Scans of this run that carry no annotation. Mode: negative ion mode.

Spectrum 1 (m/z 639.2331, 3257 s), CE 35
Mass  int
622.784  337
620.926  474
595.015  843
579.110  358
477.226  466
476.295  10000
460.184  803
338.297  1126
337.213  1025
313.223  365

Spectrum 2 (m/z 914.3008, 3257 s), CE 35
Mass  int
896.336  6323
877.938  4141
870.159  4211
852.421  2229
779.207  3479
751.351  4521
664.585  10000
613.453  2333
607.435  3662
423.002  3257

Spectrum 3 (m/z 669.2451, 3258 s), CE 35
Mass  int
622.920  573
575.320  1274
574.266  566
529.277  444
515.315  3164
507.321  368
506.295  10000
492.334  536
491.358  351
352.257  434

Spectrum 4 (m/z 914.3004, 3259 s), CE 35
Mass  int
898.180  6362
884.663  9434
879.720  7471
872.188  9536
820.391  6514
643.446  6577
609.288  4990
556.077  6064
313.311  9663
306.151  10000

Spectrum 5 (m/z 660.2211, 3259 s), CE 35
Mass  int
642.544  2373
641.890  8374
629.455  3608
587.248  1625
477.464  2123
455.521  2039
447.952  1600
408.039  1827
304.134  10000
244.082  1560

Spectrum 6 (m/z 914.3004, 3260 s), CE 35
Mass  int
896.294  10000
877.890  7686
870.274  6655
664.398  5215
662.292  3276
641.333  4656
625.228  3015
607.379  5083
378.149  3894
306.081  3853

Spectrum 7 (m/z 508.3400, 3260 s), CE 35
Mass  int
464.302  847
283.348  10000
281.160  577
242.105  503
224.122  658

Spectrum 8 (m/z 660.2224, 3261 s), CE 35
Mass  int
641.981  5835
622.020  5903
616.308  7061
597.519  6230
573.177  5620
503.566  6562
501.452  5225
477.906  4636
304.135  10000
286.073  9214

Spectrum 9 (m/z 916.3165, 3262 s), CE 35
Mass  int
898.208  9058
885.833  5034
884.123  3901
854.466  10000
780.270  5605
753.429  6870
743.084  5986
696.034  4702
636.041  3584
306.203  7305

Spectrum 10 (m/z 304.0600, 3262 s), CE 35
Mass  int
286.103  10000
203.085  2429
175.030  3318
169.024  1149

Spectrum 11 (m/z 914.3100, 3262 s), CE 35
Mass  int
896.203  6729
892.598  3113
880.606  3198
855.104  5708
837.982  3179
811.328  3210
785.078  10000
736.222  2725
664.153  4197
641.305  5874

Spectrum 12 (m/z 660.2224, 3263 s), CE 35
Mass  int
643.224  8149
642.283  5488
629.593  9146
625.028  5464
615.436  4146
599.267  3933
593.311  10000
522.909  5527
375.850  3743
304.342  4731

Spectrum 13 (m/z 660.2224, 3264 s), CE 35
Mass  int
642.057  2250
623.941  1372
616.185  1222
614.290  3430
613.612  942
601.995  2050
584.972  1464
516.381  1158
306.017  1398
304.190  10000

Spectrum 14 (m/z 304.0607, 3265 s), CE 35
Mass  int
286.189  10000
203.095  2135
175.020  2874
169.062  1320

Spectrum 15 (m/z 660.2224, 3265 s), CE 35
Mass  int
643.220  9692
625.465  4043
617.548  5254
615.274  3438
591.852  3208
570.129  5835
511.032  3987
493.447  10000
443.018  4128
305.136  5957

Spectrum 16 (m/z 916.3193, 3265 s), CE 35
Mass  int
913.929  9351
898.625  5552
897.765  3318
888.894  3308
884.294  5513
879.930  10000
857.702  3203
743.552  4072
674.506  3604
306.148  4473

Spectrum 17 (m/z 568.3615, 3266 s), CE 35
Mass  int
551.846  377
510.424  4912
509.373  10000
508.327  1035

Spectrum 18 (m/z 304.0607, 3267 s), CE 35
Mass  int
286.119  10000
203.087  1605
174.933  2290
169.036  928

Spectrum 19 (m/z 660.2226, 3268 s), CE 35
Mass  int
644.311  3821
643.539  7983
625.069  10000
596.995  4775
586.813  5728
571.524  4604
516.348  6963
497.393  6152
307.958  5273
303.892  5742

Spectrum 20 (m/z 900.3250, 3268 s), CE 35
Mass  int
842.403  605
771.158  1267
704.013  1140
650.293  8047
636.224  420
627.312  10000
624.509  463
583.436  611
549.485  510
432.144  435

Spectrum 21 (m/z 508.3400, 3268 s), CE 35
Mass  int
464.293  609
283.346  10000
281.349  457

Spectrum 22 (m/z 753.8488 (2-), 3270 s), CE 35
Mass  int
739.489  6255
738.866  10000
732.074  4766
723.872  1046
723.082  878
717.032  5869
708.281  1407
695.484  2059
694.807  2328
680.195  1909

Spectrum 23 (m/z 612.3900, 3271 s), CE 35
Mass  int
594.776  728
593.940  518
586.398  474
574.798  424
566.001  569
550.328  497
527.904  923
516.145  1487
508.432  10000
437.455  791

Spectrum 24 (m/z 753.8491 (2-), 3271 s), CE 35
Mass  int
738.966  10000
732.041  1439
729.885  738
722.797  436
717.020  3169
709.840  579
701.934  1124
699.116  434
694.828  1708
679.940  916

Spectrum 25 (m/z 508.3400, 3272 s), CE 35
Mass  int
491.223  378
470.343  304
283.339  10000
281.325  448

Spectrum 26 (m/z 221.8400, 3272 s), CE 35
Mass  int
207.047  1102
206.069  892
205.035  545
203.778  10000
201.830  320
193.105  475
177.950  535
177.172  1067
163.091  575
119.877  313

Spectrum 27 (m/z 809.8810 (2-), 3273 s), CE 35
Mass  int
795.601  723
794.938  10000
786.600  433
785.957  2330
780.007  3193
771.009  737
765.045  679
736.919  705
728.363  375
673.311  482

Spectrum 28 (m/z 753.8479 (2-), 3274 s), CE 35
Mass  int
738.949  10000
732.089  777
729.999  1497
723.807  825
722.889  529
716.868  4451
709.768  634
701.890  1373
695.012  1949
680.033  1459

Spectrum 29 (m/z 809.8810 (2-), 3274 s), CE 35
Mass  int
795.107  10000
792.309  402
786.088  1876
780.157  3726
771.097  569
765.553  313
764.691  481
728.192  382

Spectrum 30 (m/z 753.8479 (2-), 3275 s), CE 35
Mass  int
739.045  10000
732.209  2333
730.088  613
723.660  1589
717.131  5947
709.894  1117
701.872  1442
695.491  652
694.866  879
680.255  2822

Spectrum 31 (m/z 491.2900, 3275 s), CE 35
Mass  int
473.148  1479
459.312  684
456.251  3933
455.323  2123
453.913  1479
447.345  1026
445.180  1875
329.314  2107
311.280  6377
293.247  10000

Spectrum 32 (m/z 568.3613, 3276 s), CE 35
Mass  int
508.403  10000

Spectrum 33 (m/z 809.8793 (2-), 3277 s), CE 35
Mass  int
1377.682  407
794.919  10000
785.957  1750
780.547  358
779.922  3464
770.999  821
765.052  705
736.941  699
728.001  448
721.941  502

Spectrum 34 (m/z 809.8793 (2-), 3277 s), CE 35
Mass  int
795.121  10000
792.167  497
786.181  2108
780.145  4004
771.107  783
764.870  633
737.178  822
722.090  505

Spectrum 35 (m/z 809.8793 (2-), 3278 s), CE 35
Mass  int
795.559  10000
794.894  3621
786.958  552
786.236  1711
780.950  925
780.224  4553
771.209  726
765.236  739
737.168  776
722.248  451

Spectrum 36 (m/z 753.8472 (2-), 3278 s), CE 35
Mass  int
738.952  10000
735.368  641
731.867  1268
716.888  3853
715.026  478
707.822  675
701.971  1320
694.885  4329
679.916  2168
674.603  441

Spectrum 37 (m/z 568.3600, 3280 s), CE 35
Mass  int
508.404  10000

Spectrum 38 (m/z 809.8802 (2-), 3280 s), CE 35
Mass  int
794.955  10000
792.168  464
785.913  1803
779.867  3777
770.999  510
764.914  618
736.867  523
721.920  399

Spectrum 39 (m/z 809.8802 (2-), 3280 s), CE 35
Mass  int
795.127  10000
786.103  2128
780.108  4341
770.992  484
765.143  967
736.928  328
722.122  561

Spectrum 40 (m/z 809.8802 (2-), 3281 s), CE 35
Mass  int
795.962  1700
795.213  10000
787.004  449
786.177  1512
780.983  687
780.238  3911
771.414  749
765.609  682
737.334  504
722.211  605

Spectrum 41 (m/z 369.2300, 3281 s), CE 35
Mass  int
351.347  10000
333.303  2308
325.167  1536
322.983  747
315.160  3101
307.247  883
289.201  1442
245.266  703
207.164  1554
163.189  887

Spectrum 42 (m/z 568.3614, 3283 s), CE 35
Mass  int
508.379  10000

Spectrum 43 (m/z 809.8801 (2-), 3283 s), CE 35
Mass  int
795.979  1726
795.179  10000
786.977  414
786.193  1965
780.936  892
780.199  3469
771.288  676
765.199  662
737.183  536
722.117  306

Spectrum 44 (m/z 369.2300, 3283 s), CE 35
Mass  int
351.238  10000
339.218  853
333.250  3420
325.350  861
315.283  4399
307.227  1149
297.246  760
245.230  590
215.123  592
207.146  543

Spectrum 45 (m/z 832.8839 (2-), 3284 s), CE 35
Mass  int
814.713  8892
813.580  6343
800.134  8784
796.745  5537
796.026  8228
772.754  7778
771.333  7109
727.767  9102
714.139  10000
683.008  4587

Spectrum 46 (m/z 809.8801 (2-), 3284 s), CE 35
Mass  int
796.435  2065
795.643  10000
787.481  398
786.720  1605
781.164  2739
780.429  1968
771.695  553
765.738  625
737.648  665
722.746  710

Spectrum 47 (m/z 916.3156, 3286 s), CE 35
Mass  int
446.940  10000

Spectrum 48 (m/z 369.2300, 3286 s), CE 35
Mass  int
351.305  10000
334.091  546
333.238  1796
325.263  1495
315.275  2854
307.260  938
289.326  1204
257.129  642
233.295  616
207.204  691

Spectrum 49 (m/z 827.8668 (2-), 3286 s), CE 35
Mass  int
1620.493  1005
809.986  10000
801.008  552
794.960  4719
791.549  396
784.398  704
781.238  718
764.213  809
569.439  398
476.321  437

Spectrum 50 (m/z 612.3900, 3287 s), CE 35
Mass  int
594.372  1610
593.562  638
580.361  646
568.362  1027
566.525  759
544.127  572
508.474  10000
502.271  975
476.210  773
283.203  1033

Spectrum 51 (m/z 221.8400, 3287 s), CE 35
Mass  int
206.053  411
204.992  914
203.797  10000
185.951  602
179.079  385
151.048  1113

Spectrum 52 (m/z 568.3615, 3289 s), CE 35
Mass  int
534.110  335
510.506  4092
509.404  10000

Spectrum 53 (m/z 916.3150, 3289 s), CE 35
Mass  int
898.488  3538
885.550  5708
872.620  5400
869.741  8193
857.770  10000
743.563  3818
665.175  4131
643.245  5923
634.715  3608
607.597  5513

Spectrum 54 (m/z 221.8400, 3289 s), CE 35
Mass  int
207.132  755
206.176  1530
203.898  10000
203.018  1086
185.803  584
178.111  2012
177.044  3420
151.018  317
114.872  489
108.977  423

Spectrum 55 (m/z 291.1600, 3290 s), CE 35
Mass  int
273.134  10000
255.183  916
231.212  322
229.210  1147
213.176  1082
178.829  354

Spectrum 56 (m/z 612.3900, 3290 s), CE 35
Mass  int
598.672  534
594.235  540
568.615  444
567.837  834
566.109  927
559.792  336
554.074  357
552.301  487
518.153  468
508.406  10000

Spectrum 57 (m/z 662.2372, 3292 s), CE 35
Mass  int
630.736  364
615.823  927
509.097  361
306.187  10000
288.147  707
271.999  515
254.034  1301

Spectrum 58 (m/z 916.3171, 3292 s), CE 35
Mass  int
901.392  10000
884.260  3525
878.199  9795
854.175  4487
852.738  7964
762.090  4380
744.713  5166
729.962  3645
661.341  3918
305.993  4763

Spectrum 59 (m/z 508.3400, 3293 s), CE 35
Mass  int
490.662  649
479.506  558
478.348  1735
472.235  1844
464.326  10000
434.200  4731
407.127  664
390.371  2888
281.293  936
224.004  1061

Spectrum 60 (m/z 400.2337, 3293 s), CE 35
Mass  int
382.267  10000
365.425  1433
364.293  8315
354.295  1150
343.153  925
338.251  2249
325.378  5967
320.362  760
263.019  1029
245.109  811

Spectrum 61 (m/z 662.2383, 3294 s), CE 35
Mass  int
306.174  10000
288.189  837
272.012  602
254.106  1017

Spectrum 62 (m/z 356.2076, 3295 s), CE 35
Mass  int
338.241  4561
320.355  586
312.246  1559
299.177  508
281.234  10000
276.211  306
263.271  1169
219.195  622

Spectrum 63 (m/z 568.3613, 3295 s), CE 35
Mass  int
534.121  417
531.997  724
526.919  383
524.183  364
510.507  6460
509.489  10000
508.391  2406

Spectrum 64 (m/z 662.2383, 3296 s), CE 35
Mass  int
644.532  483
617.244  406
479.284  507
307.233  3215
306.106  10000
289.153  415
272.227  1677
255.163  301
254.265  555

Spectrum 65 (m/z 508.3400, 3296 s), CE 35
Mass  int
490.373  382
478.146  553
472.358  403
470.230  436
464.163  4326
434.234  1790
420.217  341
390.342  1681
283.347  10000

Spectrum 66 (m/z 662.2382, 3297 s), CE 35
Mass  int
306.175  10000
288.144  695
272.069  702
254.151  821

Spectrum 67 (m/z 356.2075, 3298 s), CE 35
Mass  int
338.196  5859
320.217  571
312.273  1343
299.206  527
294.369  626
281.186  10000
263.158  1321
219.263  939

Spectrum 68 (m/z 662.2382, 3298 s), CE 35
Mass  int
307.211  3218
306.104  10000
288.188  405
273.270  314
272.182  757
254.138  779

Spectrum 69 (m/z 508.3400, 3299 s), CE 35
Mass  int
490.099  732
478.336  1428
471.867  515
464.213  3994
434.309  2233
420.254  671
390.289  2260
283.304  10000

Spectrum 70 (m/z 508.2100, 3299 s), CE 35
Mass  int
480.507  302
478.130  455
464.201  4934
434.186  2024
420.237  428
390.293  1957
283.317  10000
224.003  318

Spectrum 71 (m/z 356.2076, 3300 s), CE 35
Mass  int
338.190  5669
320.246  410
312.334  2081
299.241  435
294.346  554
282.265  378
281.188  10000
276.199  320
263.208  1487
219.271  888

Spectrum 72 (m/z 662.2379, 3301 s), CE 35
Mass  int
642.100  426
618.934  446
307.180  4558
306.099  10000
288.037  755
273.047  310
272.064  1027
255.186  392
254.110  823

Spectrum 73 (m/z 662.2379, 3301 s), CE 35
Mass  int
596.443  436
437.463  405
399.662  538
308.063  8179
307.148  4243
306.084  10000
290.111  1152
288.271  1135
273.161  433
272.116  1339

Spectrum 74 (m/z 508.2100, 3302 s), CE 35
Mass  int
478.317  1417
473.048  432
472.224  1562
470.115  1331
464.252  10000
461.917  446
434.292  6182
420.350  1361
390.416  3718
223.946  815

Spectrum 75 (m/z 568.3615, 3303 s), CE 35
Mass  int
508.377  10000

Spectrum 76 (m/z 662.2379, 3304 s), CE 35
Mass  int
645.651  1089
634.103  709
628.479  903
426.272  815
308.231  10000
307.188  8179
306.285  4468
273.208  624
272.136  833
253.956  801

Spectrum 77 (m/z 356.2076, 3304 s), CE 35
Mass  int
342.176  911
339.342  6074
338.242  6641
313.157  1558
312.293  1987
299.253  937
282.276  7168
281.135  10000
263.263  992
219.165  1013

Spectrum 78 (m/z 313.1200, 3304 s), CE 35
Mass  int
298.192  356
295.210  1510
285.188  10000
281.216  1182
269.141  1931
267.130  864
251.211  358
241.190  759
226.973  513

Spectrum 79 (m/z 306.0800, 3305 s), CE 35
Mass  int
288.151  6812
287.156  2651
272.145  9155
270.223  446
254.094  10000
185.061  428
179.025  419
177.070  1392
160.011  1591
127.936  731

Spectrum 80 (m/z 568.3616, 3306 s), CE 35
Mass  int
508.395  10000

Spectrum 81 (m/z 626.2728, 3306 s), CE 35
Mass  int
609.300  1970
608.232  10000
583.153  1111
582.400  7402
565.638  1881
564.357  6128
489.369  6621
471.357  8438
417.348  3901
208.166  1197

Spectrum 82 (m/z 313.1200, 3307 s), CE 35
Mass  int
295.131  1279
294.185  385
285.171  10000
281.173  775
269.200  1323
267.140  727
251.257  441
241.186  780
227.132  440

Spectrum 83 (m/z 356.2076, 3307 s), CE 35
Mass  int
341.979  1389
339.239  6567
338.299  3706
313.319  879
312.255  1000
311.026  847
282.231  5039
281.168  10000
263.181  1119
219.192  767

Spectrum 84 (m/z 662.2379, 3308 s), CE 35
Mass  int
655.790  2482
620.048  1859
617.470  1146
566.448  2126
455.753  1159
397.213  1740
336.101  1246
308.149  10000
307.250  5820
306.111  4751

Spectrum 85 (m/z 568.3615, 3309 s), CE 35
Mass  int
508.417  10000

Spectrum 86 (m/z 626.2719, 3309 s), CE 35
Mass  int
609.381  1206
608.311  9253
582.285  9551
580.514  1826
564.375  3518
537.400  1323
489.326  10000
471.233  7373
417.253  3020
399.263  933

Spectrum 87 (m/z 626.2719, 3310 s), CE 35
Mass  int
609.326  10000
608.324  6304
583.487  5029
565.440  2323
564.467  2720
489.357  4502
472.361  3235
471.248  4568
418.227  4043
417.311  5283

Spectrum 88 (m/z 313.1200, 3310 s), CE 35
Mass  int
298.166  408
297.290  403
295.151  2083
285.100  10000
269.071  1768
267.207  904
251.212  691
241.263  417
227.165  410
213.191  390

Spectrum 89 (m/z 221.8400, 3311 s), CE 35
Mass  int
206.164  911
203.760  10000
193.244  396
178.043  415
177.119  650
174.954  469
136.894  376
111.141  301

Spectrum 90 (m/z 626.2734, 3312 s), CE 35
Mass  int
608.431  8770
590.245  531
582.378  4783
580.445  762
564.380  3816
489.319  10000
472.429  550
471.452  8340
417.345  3027
225.131  542

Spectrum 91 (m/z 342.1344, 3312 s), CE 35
Mass  int
327.146  10000

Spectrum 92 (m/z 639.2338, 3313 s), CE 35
Mass  int
603.053  623
593.971  320
570.659  496
515.368  10000
476.207  490
449.243  471
442.453  304
419.024  376
352.146  8101
267.222  329

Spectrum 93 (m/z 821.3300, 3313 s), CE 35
Mass  int
777.419  10000
760.357  329
581.458  1237

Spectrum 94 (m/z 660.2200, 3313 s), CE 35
Mass  int
651.167  8081
641.929  4802
639.758  3535
628.669  10000
623.715  4526
610.340  6440
482.480  4631
407.383  7617
304.305  8125
286.112  5786

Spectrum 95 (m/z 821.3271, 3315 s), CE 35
Mass  int
803.082  342
777.468  10000
581.304  909

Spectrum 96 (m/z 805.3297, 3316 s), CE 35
Mass  int
786.989  1455
769.016  739
761.318  10000
743.299  1046
717.390  1194
620.162  788
552.447  779
418.165  833
404.307  2314
374.276  1415

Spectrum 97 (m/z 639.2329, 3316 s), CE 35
Mass  int
620.945  627
603.157  365
595.087  450
593.046  695
516.181  356
515.280  10000
352.216  3440
337.237  629

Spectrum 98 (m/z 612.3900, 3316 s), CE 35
Mass  int
595.205  950
594.382  345
574.159  1075
565.862  874
525.366  608
516.150  551
508.478  10000
477.080  380
359.261  473
275.983  396

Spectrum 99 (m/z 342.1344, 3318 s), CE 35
Mass  int
327.169  10000

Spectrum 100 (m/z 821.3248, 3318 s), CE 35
Mass  int
789.130  309
777.487  10000
776.855  897
581.356  349

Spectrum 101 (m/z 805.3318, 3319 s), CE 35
Mass  int
783.113  624
761.444  10000
733.168  633
606.942  504
548.041  482
483.224  474
418.138  623
404.312  2786
403.326  1393
374.347  962

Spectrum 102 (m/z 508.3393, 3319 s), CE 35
Mass  int
490.286  5322
473.263  4158
472.051  10000
470.042  6870
465.340  3110
464.429  5278
446.387  3713
434.225  4443
281.303  3689
224.158  3340

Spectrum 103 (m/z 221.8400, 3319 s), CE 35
Mass  int
207.034  767
206.042  882
204.876  533
203.968  10000
193.045  468
178.957  513
178.023  465
177.037  1091
158.996  477
155.037  435

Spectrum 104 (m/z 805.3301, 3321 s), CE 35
Mass  int
787.456  1104
761.435  10000
760.188  377
733.088  1100
525.382  379
491.262  403
418.298  450
404.273  1777
403.315  656
374.388  612

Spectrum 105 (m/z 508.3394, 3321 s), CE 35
Mass  int
490.194  3960
478.439  2163
473.196  2159
472.243  10000
470.731  3674
464.331  6748
421.328  2291
314.763  1940
241.930  2673
224.149  4629

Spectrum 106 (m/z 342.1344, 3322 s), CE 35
Mass  int
328.140  8730
327.162  10000
325.375  807
299.277  355

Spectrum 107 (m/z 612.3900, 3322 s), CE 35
Mass  int
594.259  648
574.335  656
567.892  618
566.072  696
552.159  584
537.875  452
515.885  690
508.406  10000
499.786  860
328.962  445

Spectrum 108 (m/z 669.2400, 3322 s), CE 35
Mass  int
654.768  414
652.180  464
651.394  889
623.137  591
533.328  10000
519.341  3853
506.417  5024
490.565  939
476.277  1081
313.181  1550

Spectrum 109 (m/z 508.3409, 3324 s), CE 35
Mass  int
472.121  507
464.193  327
283.273  10000
281.335  554

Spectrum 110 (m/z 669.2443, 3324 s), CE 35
Mass  int
583.451  467
534.225  356
533.252  10000
519.340  2303
506.318  2024
490.150  436
475.997  646

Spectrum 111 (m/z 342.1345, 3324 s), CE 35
Mass  int
328.175  10000
327.166  4502
325.169  1173
307.100  326

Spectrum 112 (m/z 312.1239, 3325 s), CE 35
Mass  int
297.278  9731
295.088  705
293.143  819
270.222  979
192.052  785
178.065  10000
177.011  2045
176.008  820
147.954  1681
134.992  4966

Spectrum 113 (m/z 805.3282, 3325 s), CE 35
Mass  int
788.247  517
762.376  7720
761.320  10000
733.922  898
581.232  478
552.941  424
491.409  434
405.090  605
404.334  2174
344.285  447

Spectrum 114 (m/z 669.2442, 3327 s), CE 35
Mass  int
626.451  424
533.258  10000
519.364  2595
518.745  418
506.189  2739
493.350  730
490.319  950
489.501  495
327.203  342
313.082  601

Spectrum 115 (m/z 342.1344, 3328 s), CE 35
Mass  int
328.147  10000
327.171  8599
325.204  1164

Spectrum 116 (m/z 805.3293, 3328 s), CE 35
Mass  int
787.270  469
762.430  5854
761.341  10000
744.386  490
743.219  525
734.516  783
639.340  572
552.311  913
404.394  2166
403.143  842

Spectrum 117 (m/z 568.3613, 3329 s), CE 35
Mass  int
508.376  10000

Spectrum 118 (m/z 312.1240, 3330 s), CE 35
Mass  int
298.236  555
297.231  10000
296.124  477
270.240  1120
191.019  468
178.095  9746
177.216  1639
176.018  1157
147.986  1044
134.929  5659

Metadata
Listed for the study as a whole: food metagenome, blank sample
Mass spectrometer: LTQ-FT (Thermo Fisher Scientific)
Sample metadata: food: Pork sausage Vienna; organism: food metagenome
Study: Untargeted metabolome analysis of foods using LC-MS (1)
